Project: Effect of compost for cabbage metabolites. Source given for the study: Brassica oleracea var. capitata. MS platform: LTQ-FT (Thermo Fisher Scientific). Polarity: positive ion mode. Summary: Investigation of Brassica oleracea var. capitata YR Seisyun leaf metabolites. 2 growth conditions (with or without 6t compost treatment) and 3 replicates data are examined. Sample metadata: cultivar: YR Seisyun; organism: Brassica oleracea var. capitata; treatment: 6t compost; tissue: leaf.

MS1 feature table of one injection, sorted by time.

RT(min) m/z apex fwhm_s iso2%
0.18 380.032 2.3e4 9 -
0.27 570.827 1.8e4 13 -
0.27 818.367 1.6e4 10 -
0.27 818.397 1.6e4 18 -
0.27 405.698 1.3e4 7 -
0.27 305.135 1.0e4 12 -
0.27 613.276 9.2e3 18 -
0.27 223.538 7.7e3 16 -
0.30 551.352 2.5e4 13 -
0.30 657.266 1.5e4 16 -
0.30 203.096 1.1e4 11 -
0.30 405.204 1.0e4 22 -
0.30 376.043 1.0e4 16 -
0.30 405.470 8.9e3 11 -
0.30 550.853 8.7e3 27 -
0.33 235.179 4.7e4 6 -
0.33 1080.890 1.7e4 9 -
0.33 811.903 1.4e4 15 -
0.33 1125.727 7.0e3 12 -
0.35 235.183 4.3e4 8 -
0.35 380.032 3.9e4 23 -
0.35 810.957 3.4e4 14 -
0.35 1101.632 2.9e4 35 -
0.35 154.000 2.6e4 12 -
0.35 309.986 1.9e4 8 -
0.35 811.459 1.6e4 25 -
0.35 154.999 1.4e4 11 -
0.35 810.978 1.3e4 10 -
0.35 497.747 1.2e4 10 -
0.35 818.398 1.1e4 20 -
0.35 1217.520 1.1e4 10 -
0.35 611.300 1.1e4 25 -
0.35 405.455 1.0e4 16 -
0.35 405.219 9.9e3 15 -
0.35 154.002 9.7e3 12 -
0.35 1101.555 9.3e3 13 -
0.35 1360.711 9.2e3 6 -
0.35 378.042 8.7e3 14 -
0.35 642.275 7.8e3 25 -
0.35 1369.260 7.6e3 11 -
0.35 117.590 7.5e3 14 -
0.35 844.459 7.5e3 18 -
0.38 405.210 3.0e4 18 -
0.50 265.954 4.4e4 11 -
0.55 541.282 2.9e4 8 -
0.55 377.041 2.2e4 20 -
0.55 154.000 2.0e4 9 -
0.55 609.230 1.9e4 26 -
0.55 309.001 1.4e4 14 -
0.55 309.986 1.3e4 11 -
0.55 835.412 1.3e4 22 -
0.55 203.096 1.0e4 11 -
0.55 810.476 1.0e4 15 -
0.55 540.595 9.0e3 16 -
0.55 405.469 7.4e3 9 -
0.60 154.001 1.6e4 11 -
0.60 1124.722 1.2e4 24 -
0.63 562.345 7.8e3 36 -
0.63 1125.545 7.1e3 17 -
0.73 380.032 2.9e4 16 -
0.75 236.182 1.3e4 34 -
0.81 153.998 1.4e4 10 -
0.81 1080.218 1.3e4 8 -
0.81 223.542 8.0e3 8 -
0.89 304.643 3.7e4 9 -
0.89 405.213 1.4e4 14 -
0.89 154.999 1.3e4 14 -
0.94 312.998 3.2e4 7 -
0.94 267.949 1.6e4 7 -
0.94 819.917 1.4e4 8 -
0.94 265.948 1.0e4 21 -
0.94 819.372 8.3e3 14 -
0.94 117.590 7.8e3 20 -
0.94 1220.566 7.6e3 23 -
0.96 311.988 2.1e4 18 -
0.99 534.937 1.2e4 14 -
1.04 380.032 2.2e4 19 -
1.04 1101.626 2.0e4 28 -
1.04 307.989 1.6e4 9 -
1.07 312.998 3.2e4 14 -
1.07 154.000 1.7e4 18 -
1.07 309.986 1.0e4 11 -
1.07 378.040 1.0e4 23 -
1.07 829.391 1.0e4 18 -
1.07 203.096 8.7e3 37 -
1.07 265.956 8.2e3 10 -
1.12 235.176 3.7e4 27 -
1.12 304.634 3.1e4 19 -
1.12 1080.554 1.7e4 21 -
1.12 304.648 1.6e4 21 -
1.12 265.952 1.5e4 21 -
1.12 570.326 1.3e4 36 -
1.12 153.998 1.3e4 18 -
1.12 405.698 8.4e3 11 -
1.12 1217.514 7.4e3 14 -
1.25 811.902 1.8e4 8 -
1.27 497.746 9.0e3 18 -
1.30 154.000 1.5e4 23 -
1.30 307.989 1.4e4 10 -
1.30 1279.560 7.2e3 11 -
